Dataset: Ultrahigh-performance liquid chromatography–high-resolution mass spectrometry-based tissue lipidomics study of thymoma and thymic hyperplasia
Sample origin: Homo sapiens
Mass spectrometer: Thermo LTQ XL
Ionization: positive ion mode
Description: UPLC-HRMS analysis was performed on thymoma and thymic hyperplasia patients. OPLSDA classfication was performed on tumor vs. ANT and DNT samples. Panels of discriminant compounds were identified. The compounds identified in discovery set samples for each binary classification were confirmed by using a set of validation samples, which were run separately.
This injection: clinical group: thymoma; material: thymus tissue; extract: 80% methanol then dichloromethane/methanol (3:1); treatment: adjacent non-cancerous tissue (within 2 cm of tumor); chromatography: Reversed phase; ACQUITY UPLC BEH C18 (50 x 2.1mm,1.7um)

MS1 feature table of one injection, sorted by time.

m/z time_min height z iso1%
438.297 1.02 4.8e3 - -
308.043 1.02 4.7e3 - -
942.626 1.02 4.6e3 1 62
609.421 1.02 4.6e3 - -
384.375 1.02 4.5e3 - -
966.270 1.02 4.2e3 - -
709.473 1.02 4.1e3 - -
986.652 1.02 3.2e3 - -
618.417 1.02 3.1e3 - -
130.159 1.04 4.6e4 - -
232.173 1.04 3.1e4 - -
324.363 1.04 2.5e4 - -
314.342 1.04 2.0e4 - -
408.292 1.04 1.4e4 - -
380.352 1.04 1.2e4 - -
628.498 1.04 8.4e3 - -
672.523 1.04 7.5e3 - -
205.075 1.04 6.8e3 - -
376.318 1.04 6.4e3 - -
530.404 1.04 6.3e3 - -
649.104 1.04 4.7e3 3 114
416.884 1.04 4.6e3 - -
965.646 1.04 4.3e3 - -
294.316 1.04 3.9e3 - -
270.281 1.06 3.6e4 - -
382.331 1.06 1.5e4 - -
115.123 1.06 1.1e4 - -
584.472 1.06 8.8e3 - -
388.393 1.06 5.4e3 - -
294.279 1.06 5.3e3 - -
333.300 1.06 3.2e3 - -
105.069 1.06 3.1e3 - -
653.654 1.07 3.8e4 1 39
340.394 1.07 3.5e4 1 11
250.956 1.07 3.1e4 - -
549.570 1.07 1.9e4 1 42
436.341 1.07 1.6e4 - -
540.446 1.07 1.3e4 - -
876.587 1.07 1.2e4 2 112
898.600 1.07 1.0e4 2 78
920.612 1.07 8.6e3 2 90
366.336 1.07 6.3e3 - -
943.130 1.07 5.3e3 - -
623.452 1.07 5.1e3 - -
823.541 1.07 5.1e3 - -
343.376 1.07 4.2e3 - -
660.590 1.07 3.8e3 - -
833.577 1.07 3.8e3 - -
428.373 1.07 3.3e3 - -
496.419 1.09 1.2e4 1 21
270.328 1.09 8.6e3 - -
200.014 1.09 8.0e3 - -
270.306 1.09 7.5e3 - -
269.227 1.09 5.8e3 - -
855.090 1.09 5.5e3 - -
221.060 1.09 4.7e3 - -
180.081 1.09 3.9e3 - -
535.518 1.11 2.1e4 - -
411.393 1.11 1.3e4 1 17
408.368 1.11 1.2e4 - -
854.572 1.11 9.6e3 1 44
610.460 1.11 9.2e3 - -
564.395 1.11 5.3e3 - -
139.123 1.11 4.1e3 - -
603.542 1.11 4.1e3 - -
268.264 1.11 3.2e3 - -
511.518 1.12 1.4e4 - -
832.562 1.12 1.2e4 2 60
452.393 1.12 1.1e4 - -
810.547 1.12 7.6e3 2 108
372.347 1.12 4.4e3 - -
584.418 1.12 4.0e3 - -
568.427 1.14 4.3e4 1 37
655.633 1.14 1.1e4 - -
227.212 1.14 8.5e3 - -
338.378 1.14 8.0e3 - -
378.409 1.14 8.0e3 - -
282.273 1.16 2.9e4 - -
551.587 1.16 2.9e4 1 37
270.310 1.16 2.2e4 1 25
424.281 1.16 1.4e4 - -
409.311 1.16 1.3e4 1 38
273.290 1.16 8.6e3 - -
846.674 1.16 8.3e3 1 76
551.423 1.16 8.2e3 1 46
258.279 1.16 7.0e3 - -
270.244 1.16 5.2e3 - -
935.739 1.16 4.7e3 - -
693.572 1.16 3.6e3 - -
599.409 1.16 3.4e3 - -
301.312 1.16 3.2e3 - -
327.337 1.17 4.6e4 1 15
398.435 1.17 3.3e4 1 18
585.532 1.17 2.5e4 1 34
282.287 1.17 2.4e4 - -
563.530 1.17 2.0e4 - -
354.409 1.17 2.0e4 1 26
813.498 1.17 8.0e3 - -
767.685 1.17 7.9e3 - -
597.512 1.17 6.4e3 - -
766.521 1.17 5.8e3 2 103
410.245 1.17 5.8e3 - -
398.362 1.17 5.7e3 - -
913.799 1.17 5.2e3 1 49
429.464 1.17 5.0e3 - -
434.218 1.17 4.4e3 - -
788.547 1.17 4.0e3 - -
409.371 1.17 3.8e3 - -
161.107 1.17 3.8e3 - -
549.409 1.19 3.6e4 1 42
623.529 1.19 3.4e4 1 30
352.394 1.19 3.4e4 1 16
665.576 1.19 3.0e4 1 37
105.042 1.19 2.3e4 - -
524.370 1.19 1.4e4 - -
631.524 1.19 9.5e3 1 56
651.524 1.19 7.2e3 1 45
679.518 1.19 7.1e3 - -
434.323 1.19 6.7e3 - -
785.503 1.19 5.7e3 1 49
788.534 1.19 5.7e3 2 146
966.288 1.19 4.4e3 - -
158.118 1.19 4.0e3 - -
271.283 1.19 3.8e3 - -
618.426 1.19 3.7e3 - -
579.425 1.19 3.2e3 - -
917.785 1.20 4.5e4 1 66
647.502 1.20 2.4e4 1 31
482.323 1.20 1.7e4 1 27
567.419 1.20 1.4e4 - -
444.362 1.20 1.3e4 - -
928.774 1.20 1.2e4 1 40
173.133 1.20 1.0e4 - -
438.240 1.20 8.3e3 - -
769.664 1.20 7.8e3 1 53
682.517 1.20 7.7e3 - -
350.254 1.20 7.3e3 - -
918.744 1.20 7.2e3 1 62
288.287 1.20 6.7e3 - -
534.436 1.20 6.3e3 - -
800.060 1.20 5.1e3 - -
811.552 1.20 4.9e3 - -
338.334 1.20 4.8e3 - -
554.208 1.20 4.8e3 - -
723.160 1.20 4.5e3 - -
140.889 1.20 4.5e3 - -
452.292 1.20 4.4e3 - -
572.441 1.20 4.2e3 - -
458.305 1.22 2.5e4 1 23
229.199 1.22 2.4e4 - -
386.326 1.22 2.1e4 1 16
472.356 1.22 1.4e4 1 25
433.284 1.22 1.1e4 - -
364.342 1.22 1.1e4 - -
667.596 1.22 1.1e4 1 40
320.235 1.22 1.1e4 - -
912.796 1.22 8.2e3 - -
172.076 1.22 7.4e3 - -
863.794 1.22 6.2e3 2 98
429.469 1.22 6.0e3 - -
398.247 1.22 5.6e3 - -
160.181 1.22 4.3e3 - -
768.688 1.22 4.0e3 - -
241.576 1.22 3.6e3 - -
430.311 1.22 3.4e3 - -
425.285 1.22 3.2e3 - -
688.369 1.24 2.9e4 1 43
412.378 1.24 2.8e4 1 23
227.164 1.24 1.0e4 - -
282.267 1.24 7.6e3 - -
282.296 1.24 7.2e3 - -
563.581 1.24 6.6e3 - -
398.248 1.24 6.1e3 - -
226.180 1.24 5.6e3 - -
273.494 1.24 5.6e3 - -
282.259 1.24 5.4e3 - -
163.148 1.24 4.1e3 - -
297.298 1.24 4.0e3 - -
789.666 1.24 3.8e3 - -
402.316 1.24 3.5e3 - -
360.324 1.24 3.2e3 - -
422.303 1.25 4.1e4 1 19
532.226 1.25 1.4e4 - -
587.385 1.25 9.0e3 1 52
453.440 1.25 5.8e3 - -
366.409 1.25 5.8e3 - -
384.368 1.25 4.8e3 - -
504.232 1.25 3.9e3 - -
384.336 1.27 1.1e4 - -
491.339 1.27 8.4e3 - -
602.462 1.27 7.9e3 - -
589.566 1.27 6.2e3 - -
308.295 1.27 6.0e3 - -
722.997 1.27 3.5e3 - -
186.149 1.27 3.4e3 - -
744.509 1.27 3.3e3 - -
466.235 1.27 3.1e3 - -
209.154 1.28 6.1e3 - -
320.316 1.28 4.5e3 - -
384.325 1.28 3.4e3 - -
610.460 1.30 1.3e4 1 52
445.366 1.30 7.7e3 - -
461.361 1.30 4.4e3 - -
443.351 1.30 4.0e3 - -
519.369 1.30 3.4e3 - -
296.295 1.32 2.1e4 - -
628.193 1.32 1.2e4 1 36
310.310 1.32 9.5e3 - -
631.609 1.32 8.0e3 1 42
612.477 1.32 3.6e3 - -
468.355 1.32 3.3e3 - -
474.311 1.33 8.8e3 1 26
334.310 1.33 8.5e3 - -
769.544 1.33 5.0e3 2 111
791.561 1.33 4.1e3 - -
394.367 1.35 3.6e4 1 13
356.279 1.35 2.4e4 1 12
218.139 1.35 5.8e3 - -
502.343 1.35 5.7e3 - -
235.181 1.35 3.5e3 - -
700.482 1.35 3.2e3 - -
286.253 1.37 7.8e3 - -
446.375 1.37 7.1e3 - -
467.456 1.39 2.2e4 1 17
426.466 1.39 1.6e4 1 16
747.531 1.39 4.9e3 - -
950.634 1.39 4.2e3 - -
129.102 1.39 3.7e3 - -
429.419 1.39 3.3e3 - -
114.091 1.40 9.3e3 - -
725.521 1.40 6.5e3 1 36
409.330 1.40 5.7e3 - -
139.050 1.40 3.6e3 - -
747.540 1.40 3.2e3 - -
152.070 1.42 6.3e3 - -
579.580 1.42 4.7e3 - -
172.064 1.42 4.4e3 - -
429.486 1.42 3.4e3 - -
703.505 1.44 5.7e3 2 125
231.116 1.44 5.0e3 - -
343.368 1.44 4.4e3 - -
681.492 1.46 1.1e4 2 68
198.153 1.46 7.9e3 - -
559.452 1.46 3.2e3 - -
716.399 1.47 1.4e4 1 48
744.431 1.47 1.3e4 1 51
238.095 1.47 7.8e3 - -
726.020 1.47 5.9e3 - -
429.415 1.47 3.9e3 - -
368.425 1.49 4.0e4 1 15
659.981 1.49 7.8e3 - -
457.435 1.51 6.5e3 1 29
223.149 1.53 1.1e4 - -
460.268 1.53 7.6e3 - -
198.148 1.53 6.9e3 - -
439.425 1.53 5.1e3 - -
324.217 1.53 4.9e3 - -
216.160 1.53 4.4e3 - -
151.061 1.53 4.1e3 - -
790.557 1.53 3.6e3 - -
452.384 1.53 3.5e3 - -
324.326 1.54 3.9e4 1 16
637.467 1.54 9.7e3 2 74
500.466 1.54 5.5e3 1 28
615.454 1.56 8.0e3 2 82
540.424 1.56 4.7e3 - -
200.021 1.56 3.6e3 - -
508.434 1.56 3.4e3 - -
565.566 1.58 2.8e4 1 32
621.629 1.58 1.2e4 1 32
401.341 1.58 5.3e3 - -
383.443 1.58 4.3e3 - -
368.352 1.58 4.0e3 - -
426.393 1.60 7.8e3 - -
512.393 1.60 6.5e3 - -
445.366 1.60 4.9e3 - -
368.247 1.60 4.0e3 - -
549.408 1.62 1.4e4 1 38
301.321 1.62 1.1e4 - -
200.018 1.62 5.1e3 - -
447.325 1.62 5.1e3 - -
460.320 1.62 4.3e3 - -
550.439 1.62 3.2e3 - -
327.337 1.65 4.4e4 1 14
340.394 1.65 3.1e4 1 15
591.582 1.65 3.1e4 1 34
647.644 1.65 2.0e4 1 39
332.292 1.65 7.1e3 - -
638.336 1.65 5.9e3 - -
486.336 1.65 4.3e3 - -
575.488 1.65 3.7e3 - -
556.170 1.65 3.2e3 - -
392.287 1.67 3.3e4 - -
413.265 1.67 8.4e3 - -
547.457 1.67 7.5e3 1 28
280.163 1.67 7.2e3 - -
394.262 1.67 6.7e3 - -
200.015 1.67 5.4e3 - -
666.366 1.67 4.4e3 - -
172.076 1.67 3.2e3 - -
571.427 1.69 6.7e3 2 57
436.342 1.70 4.1e4 1 15
198.149 1.70 7.8e3 - -
272.222 1.70 4.9e3 - -
672.508 1.70 4.1e3 - -
360.326 1.70 3.2e3 - -
288.269 1.72 2.6e4 1 16
484.398 1.72 6.0e3 - -
788.542 1.72 3.7e3 1 46
262.253 1.72 3.5e3 - -
382.440 1.74 1.5e4 - -
171.067 1.74 3.5e3 - -
336.326 1.76 3.3e4 1 17
122.096 1.76 2.4e4 - -
565.403 1.76 1.3e4 1 36
645.628 1.76 9.0e3 1 45
431.413 1.76 5.0e3 - -
549.414 1.76 4.7e3 - -
238.144 1.78 4.4e4 1 7
355.368 1.78 1.2e4 - -
527.401 1.78 5.0e3 2 56
490.424 1.78 3.8e3 - -
116.107 1.79 7.7e3 - -
336.312 1.79 6.8e3 - -
268.076 1.79 4.7e3 - -
505.388 1.79 4.7e3 - -
371.316 1.79 3.9e3 - -
424.414 1.79 3.7e3 - -
429.508 1.79 3.6e3 - -
144.065 1.79 3.5e3 - -
255.944 1.79 3.1e3 - -
200.012 1.81 5.1e3 - -
267.765 1.81 4.7e3 - -
151.096 1.81 4.3e3 - -
232.049 1.81 3.2e3 - -
429.415 1.83 3.5e3 - -
429.277 1.83 3.2e3 - -
479.371 1.86 4.3e3 - -
144.102 1.88 9.0e3 - -
157.134 1.88 4.1e3 - -
544.417 1.90 3.5e3 - -
440.408 1.90 3.4e3 - -
368.425 1.92 1.2e4 1 21
518.172 1.92 1.0e4 1 38
407.385 1.94 1.1e4 1 22
242.175 1.94 7.8e3 - -
181.101 1.94 3.3e3 - -
171.992 1.95 1.1e4 - -
546.520 1.95 5.8e3 1 30
117.138 1.95 4.3e3 - -
429.392 1.95 3.5e3 - -
434.304 1.97 1.1e4 1 28
172.153 1.97 5.0e3 - -
346.905 1.99 3.6e3 - -
490.344 2.01 3.2e4 1 23
200.015 2.01 4.1e3 - -
473.316 2.03 5.4e3 1 32
130.159 2.04 3.6e4 - -
104.070 2.04 1.2e4 - -
962.670 2.04 9.4e3 1 57
934.639 2.06 2.3e4 1 60
137.046 2.06 1.7e4 - -
566.174 2.06 6.2e3 - -
431.177 2.06 5.0e3 - -
508.435 2.06 4.6e3 - -
521.117 2.06 3.5e3 - -
274.018 2.06 3.5e3 - -
462.429 2.08 5.2e3 - -
422.399 2.10 8.5e3 - -
396.456 2.12 9.0e3 1 22
198.147 2.12 7.2e3 - -
384.337 2.12 5.8e3 - -
187.126 2.13 1.5e4 - -
463.377 2.13 3.4e3 - -
436.414 2.15 3.6e4 1 18
236.113 2.15 4.3e3 - -
702.212 2.17 3.4e3 - -
772.613 2.17 3.2e3 1 34
495.487 2.19 7.7e3 1 30
194.118 2.19 6.0e3 - -
340.357 2.23 1.3e4 1 16
586.466 2.24 4.3e3 - -
130.086 2.26 7.4e3 - -
237.112 2.28 5.0e3 - -
151.035 2.30 2.3e4 1 6
371.399 2.30 8.4e3 - -
146.081 2.30 4.6e3 - -
684.560 2.34 3.3e3 - -
324.217 2.35 5.9e3 - -
429.420 2.35 3.6e3 - -
166.086 2.37 5.0e3 - -
410.317 2.39 1.9e4 1 22
429.417 2.39 5.4e3 - -
429.392 2.39 3.8e3 - -
452.383 2.41 6.2e3 - -
384.337 2.43 9.0e3 - -
429.395 2.43 5.8e3 - -
485.466 2.43 3.5e3 - -
516.424 2.44 9.6e3 1 33
192.138 2.44 3.2e3 - -
